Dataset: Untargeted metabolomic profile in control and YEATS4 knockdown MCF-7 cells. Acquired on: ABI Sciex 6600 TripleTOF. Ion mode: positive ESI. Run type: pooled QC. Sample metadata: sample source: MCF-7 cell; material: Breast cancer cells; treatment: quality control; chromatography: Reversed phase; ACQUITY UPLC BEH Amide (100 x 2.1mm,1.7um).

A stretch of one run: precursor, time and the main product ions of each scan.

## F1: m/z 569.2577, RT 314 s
44.979	36
64.922	36
125.013	36
149.047	36
192.204	36
203.080	36
222.227	36
232.182	36
265.026	36
298.058	36
305.317	36
316.178	72
326.318	36
329.193	36
332.768	36
398.230	72
495.211	72
569.254	999

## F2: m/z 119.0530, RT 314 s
41.041	102
42.025	119
43.016	119
44.050	238
46.004	102
46.919	102
50.916	102
55.057	358
56.059	999
57.049	119
58.061	238
59.073	238
60.080	119
62.932	238
65.040	238
72.084	238
73.088	760
91.056	238

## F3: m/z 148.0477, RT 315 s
46.996	290
58.069	38
67.055	51
74.007	999
84.081	90
88.020	143
102.007	110
120.014	63

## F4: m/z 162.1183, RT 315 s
40.008	285
40.957	285
42.034	333
43.020	333
44.052	285
49.053	333
57.036	666
58.067	333
60.082	999
69.033	666
74.009	666
81.075	666
84.086	666
85.037	333
98.106	333
102.099	333
103.041	666
126.074	333

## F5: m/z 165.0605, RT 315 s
66.046	37
77.038	55
83.001	999
91.053	37
95.051	92
101.013	100
111.007	507
112.008	37
119.052	73
123.047	37
124.031	37

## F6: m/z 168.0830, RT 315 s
68.053	216
80.049	53
82.053	39
83.062	57
95.062	999
97.079	104
107.061	148
109.067	222
124.088	73

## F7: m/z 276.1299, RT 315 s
58.924	127
60.046	380
67.044	127
68.049	253
82.055	127
84.050	253
95.061	634
97.083	253
98.977	127
101.075	127
102.059	380
107.069	127
109.069	253
130.050	999
147.080	253
155.031	253
199.084	253
234.188	253

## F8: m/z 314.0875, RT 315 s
56.035	500
70.061	500
74.910	500
81.035	500
116.070	500
128.072	500
140.068	500
147.088	500
152.078	500
161.827	500
181.073	500
189.242	500
190.067	500
193.047	500
200.178	500
202.843	500
255.153	999
281.056	999

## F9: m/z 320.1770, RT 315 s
56.048	280
61.013	140
72.080	140
84.082	886
94.905	140
98.060	280
104.052	999
129.089	140
130.090	559
146.067	699
147.117	280
157.061	140
176.883	420
180.809	140
210.990	140
290.722	140
302.177	140
315.967	140

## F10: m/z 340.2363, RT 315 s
40.001	333
44.055	333
58.068	999
62.060	333
84.081	333
87.041	333
94.926	333
101.061	333
104.075	333
121.057	333
128.112	333
144.107	333
146.062	333
178.884	666
197.169	666
241.167	666
294.231	999
312.236	666

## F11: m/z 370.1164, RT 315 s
44.048	500
45.900	500
50.976	500
66.037	500
70.068	999
107.112	500
120.089	500
121.910	500
122.076	500
147.049	500
194.951	500
211.124	500
217.911	500
241.162	500
250.098	999
283.135	500
287.911	500
340.235	999

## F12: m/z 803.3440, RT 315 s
160.851	54
168.831	54
178.883	54
208.247	54
266.303	54
289.083	109
373.864	109
382.835	54
449.121	54
507.897	54
520.395	54
540.229	54
551.802	54
593.640	54
609.263	54
617.114	54
625.859	54
803.336	999

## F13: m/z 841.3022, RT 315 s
66.949	333
70.894	333
108.147	333
127.085	333
135.105	333
138.920	666
162.031	333
176.881	999
318.877	333
362.097	333
416.719	333
417.321	333
431.332	333
514.394	333
537.968	333
556.208	333
682.811	666
803.344	999

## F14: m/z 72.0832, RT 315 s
40.190	115
41.027	115
42.035	999
43.012	98
44.966	98
52.038	98
53.720	115
54.240	98
54.462	98
54.620	98
55.060	229
56.052	718
56.307	98
56.497	98
57.060	459
58.013	115
68.017	115
72.085	344

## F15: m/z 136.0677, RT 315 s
40.020	32
44.048	32
53.998	32
55.031	65
58.998	65
65.040	130
67.030	97
77.041	65
80.035	32
82.043	97
91.056	379
92.026	322
94.043	163
107.058	65
109.051	130
119.038	999

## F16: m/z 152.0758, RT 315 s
42.036	121
46.974	121
55.070	121
56.051	243
59.051	243
63.008	485
67.032	121
69.009	121
77.041	999
79.059	243
80.052	121
81.043	121
89.023	121
91.057	121
106.065	243
107.073	606
119.044	243
136.062	243

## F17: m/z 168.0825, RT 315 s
68.053	112
80.053	40
82.055	54
83.062	31
95.062	999
97.077	130
107.063	72
109.067	98
124.091	88

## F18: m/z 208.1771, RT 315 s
43.020	142
56.048	142
57.054	142
59.057	142
60.047	283
61.032	142
67.048	142
68.049	283
74.059	142
75.067	142
80.052	283
81.091	142
95.063	915
107.066	283
124.095	283
131.055	283
192.148	283
193.150	999

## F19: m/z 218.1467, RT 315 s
45.038	31
56.051	31
57.034	31
60.083	62
69.038	62
70.068	62
71.072	62
72.048	62
84.045	207
85.031	999
88.041	125
98.982	62
110.066	62
113.065	62
130.055	62
144.106	62
159.072	62
208.182	62

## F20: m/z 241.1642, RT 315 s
58.067	127
84.082	99
98.977	999
128.112	62
196.105	82
241.162	816

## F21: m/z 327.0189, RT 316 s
59.031	80
62.964	80
80.976	160
92.116	80
98.988	999
133.103	80
142.021	80
153.078	80
156.973	160
158.877	80
171.125	80
174.842	80
175.089	80
194.767	80
197.037	80
233.039	80
281.054	80
301.988	80

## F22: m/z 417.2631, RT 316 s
60.058	20
70.067	31
86.098	392
112.091	25
113.073	20
115.088	25
116.071	27
156.120	49
158.098	123
175.123	344
197.135	33
215.142	20
225.133	123
243.146	20
271.187	231
382.225	20
399.242	73
417.264	999

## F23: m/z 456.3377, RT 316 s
70.066	87
72.082	87
86.098	216
129.105	130
147.126	87
175.124	173
176.881	130
185.172	173
226.163	344
227.145	87
244.170	999
260.868	87
271.192	173
288.209	87
292.133	87
399.248	87
417.261	768
456.333	356

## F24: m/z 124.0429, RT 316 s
41.910	45
42.036	999
68.056	45
78.037	45
80.053	45
81.050	45
82.059	68
83.001	45
95.064	114
107.065	45
111.009	45

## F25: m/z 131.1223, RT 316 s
43.018	151
55.057	74
60.045	60
72.083	999
114.095	43

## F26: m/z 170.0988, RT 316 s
55.058	73
56.050	36
58.064	36
60.045	36
68.054	73
72.084	999
79.057	36
81.042	36
83.062	295
93.065	73
95.062	73
96.075	109
97.083	73
109.063	73
111.096	73
124.090	182
135.074	146
139.046	73

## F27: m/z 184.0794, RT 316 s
45.035	82
60.082	109
70.068	55
71.073	249
80.974	55
83.002	409
84.997	55
86.098	909
93.047	55
98.987	215
101.012	82
101.974	55
104.109	109
111.008	195
121.040	249
125.002	999
149.038	456
184.082	82

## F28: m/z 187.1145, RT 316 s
70.067	999

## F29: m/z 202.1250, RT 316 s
56.050	102
70.066	999
84.046	35
100.975	35
118.067	35
119.075	35
156.043	52

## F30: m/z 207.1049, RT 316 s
42.035	63
43.013	32
52.994	32
56.052	233
57.043	32
58.068	32
60.046	999
61.969	32
70.065	32
74.061	708
82.998	63
84.049	95
98.062	95
102.058	158
106.049	95
116.073	95
120.071	215
130.055	63

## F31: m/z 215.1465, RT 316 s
70.066	73
72.081	999
112.078	44
169.142	44
215.146	106

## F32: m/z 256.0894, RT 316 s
43.018	70
45.037	35
55.021	35
57.037	70
59.051	35
61.034	35
68.074	35
69.042	70
70.070	35
72.081	70
73.029	70
78.038	35
80.049	35
85.030	70
98.982	35
104.080	35
111.082	35
124.043	999

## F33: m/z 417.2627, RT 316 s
70.067	27
86.098	206
112.087	27
115.090	17
116.073	31
156.119	45
158.095	79
175.123	243
197.138	28
225.131	72
243.140	15
253.175	11
271.186	135
288.212	11
375.236	11
387.246	15
399.249	56
417.262	999

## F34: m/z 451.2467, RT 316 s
86.099	102
158.097	39
175.123	148
225.138	39
271.188	81
304.181	39
399.252	60
417.265	999

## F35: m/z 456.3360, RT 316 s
70.065	50
86.098	50
129.107	95
147.118	50
185.166	50
209.135	33
213.168	50
226.168	105
244.173	999
260.858	33
357.268	33
367.725	33
396.197	33
434.143	33
451.254	33
456.340	157

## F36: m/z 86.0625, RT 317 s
41.044	856
43.002	856
44.016	856
44.929	856
46.903	856
50.000	856
52.950	856
54.026	856
54.953	856
56.052	999
57.016	856
58.977	856
59.991	856
65.054	856
66.906	856
67.896	856
68.057	856
69.052	999

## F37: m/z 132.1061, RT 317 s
41.040	151
42.032	30
43.021	151
44.049	556
45.039	30
55.054	91
56.060	61
57.059	61
58.067	91
60.045	121
61.050	30
62.929	121
69.072	229
72.080	184
73.085	999
86.099	151
90.057	91
115.102	91

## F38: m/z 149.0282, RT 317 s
43.022	73
44.042	73
46.995	147
48.000	147
57.057	147
62.930	73
65.040	999
67.033	73
68.061	220
69.058	73
70.044	73
74.008	293
75.010	220
85.084	531
89.027	220
93.038	147
121.051	147
149.031	147

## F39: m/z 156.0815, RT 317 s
54.036	56
56.050	200
56.965	139
68.053	56
72.089	56
81.048	111
82.055	208
83.061	999
93.047	237
95.062	111
110.074	917

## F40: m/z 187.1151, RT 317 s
70.067	999

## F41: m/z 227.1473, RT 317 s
70.066	999
84.084	203

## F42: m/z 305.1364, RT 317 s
110.080	579
112.088	759
124.080	348
140.072	232
150.061	999
156.083	232
189.104	232
199.090	348
214.113	348
224.089	232
226.107	348
232.120	348
243.133	464
244.129	348
259.147	232
270.099	579
288.102	348
305.138	348

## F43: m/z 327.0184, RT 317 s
56.052	90
70.067	90
79.958	90
89.893	90
96.123	90
98.987	999
112.094	181
118.068	181
143.100	90
150.066	90
155.083	90
156.977	90
162.094	90
162.915	90
180.145	90
191.136	90
214.107	90
304.679	181

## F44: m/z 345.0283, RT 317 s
62.965	250
70.066	999
77.891	500
89.065	250
98.987	250
130.940	500
147.077	250
158.817	250
159.079	500
171.122	500
174.946	250
176.876	250
177.081	250
199.112	250
214.090	250
233.791	250
328.098	500
329.931	500

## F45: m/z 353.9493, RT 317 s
58.067	161
104.070	81
106.035	81
174.926	81
182.218	81
211.076	81
227.004	81
231.949	81
259.126	81
285.907	999
312.915	322
313.923	161
330.937	81
332.409	81
334.393	81
336.759	81
340.937	403
341.918	322

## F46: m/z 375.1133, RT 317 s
86.066	250
106.142	250
120.053	250
131.154	250
173.135	250
176.879	999
187.921	250
210.160	250
250.821	250
253.887	250
275.099	250
276.832	250
291.190	250
310.191	250
340.926	250
354.040	250
358.438	250
362.957	250

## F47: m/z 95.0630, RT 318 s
41.037	999
42.925	999
45.931	856
47.944	856
48.991	856
52.010	856
54.036	999
54.917	856
55.045	856
60.983	856
61.094	856
62.981	856
65.925	856
67.033	856
67.992	856
69.967	856
71.950	856
95.065	999

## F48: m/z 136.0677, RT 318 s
65.014	67
67.030	34
82.042	34
91.056	129
92.026	217
94.043	140
104.914	34
109.054	51
119.040	999
136.069	278

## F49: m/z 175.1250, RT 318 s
56.052	60
60.057	90
70.066	999
71.048	90
73.063	60
74.008	60
84.081	60
96.049	60
98.064	60
98.974	60
116.070	60
130.073	60
132.044	60
134.063	90

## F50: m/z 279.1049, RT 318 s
57.070	171
149.028	999
201.052	185
279.102	103

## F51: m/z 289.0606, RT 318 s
45.928	108
57.068	108
72.045	215
86.097	430
86.995	215
112.025	538
128.107	323
140.022	653
149.028	538
158.031	671
168.018	215
186.031	999
197.043	215
201.052	430
214.024	215
215.063	323
243.052	702
279.102	323

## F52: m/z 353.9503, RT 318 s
58.067	161
86.071	80
87.899	80
100.111	80
104.074	241
116.019	80
148.104	80
162.056	80
169.061	161
176.879	80
182.085	80
190.092	161
243.059	161
285.907	999
312.937	161
313.915	161
340.928	434
341.928	321

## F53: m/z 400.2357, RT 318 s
43.057	500
58.060	250
59.086	250
62.976	250
70.075	500
72.081	250
127.086	999
129.113	250
133.037	250
150.062	500
155.095	500
189.126	500
197.137	500
204.100	500
212.110	999
283.188	500
365.182	500
369.213	500

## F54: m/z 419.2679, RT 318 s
86.101	140
87.102	84
88.103	56
115.089	84
121.035	56
149.022	84
156.118	56
158.098	84
159.100	56
175.123	140
176.127	84
177.135	56
198.137	56
215.148	56
226.130	56
272.193	112
273.193	84
419.268	999

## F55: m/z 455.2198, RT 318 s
44.936	113
53.934	113
70.054	113
71.086	113
76.021	226
85.031	113
118.957	113
136.938	113
148.007	113
166.067	113
299.111	226
365.163	451
395.187	647
396.176	226
419.276	338
425.211	226
437.213	999
455.217	945

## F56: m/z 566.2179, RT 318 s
40.911	500
83.939	500
102.126	500
104.055	999
130.026	500
134.091	500
147.078	999
148.002	500
155.144	500
174.061	500
176.873	500
198.989	999
201.990	500
213.837	500
219.126	500
235.250	500
247.087	500
455.211	999

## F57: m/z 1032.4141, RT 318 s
74.008	46
93.007	46
112.055	46
174.068	46
187.026	46
197.920	46
251.155	92
343.794	46
372.320	46
375.091	46
388.823	46
421.405	46
423.338	92
428.070	137
448.163	46
472.937	46
525.405	137
1032.411	999

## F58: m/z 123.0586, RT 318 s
40.019	30
40.907	36
41.028	142
41.912	30
42.036	680
50.018	36
53.042	142
67.036	36
68.055	36
77.040	107
78.036	310
79.047	36
80.052	999
82.055	71
94.067	71
95.058	36
96.050	36
98.005	36

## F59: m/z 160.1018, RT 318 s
58.997	61
60.079	41
68.049	120
70.066	61
72.080	81
73.015	41
80.054	41
86.008	61
97.014	41
100.079	999
114.044	112
160.098	81

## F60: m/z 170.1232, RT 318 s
42.034	6
44.051	8
55.056	16
56.051	8
58.069	8
67.059	6
68.050	8
82.067	8
83.074	46
84.082	39
96.083	11
97.093	6
100.079	10
124.089	44
128.075	84
135.069	10
170.123	999
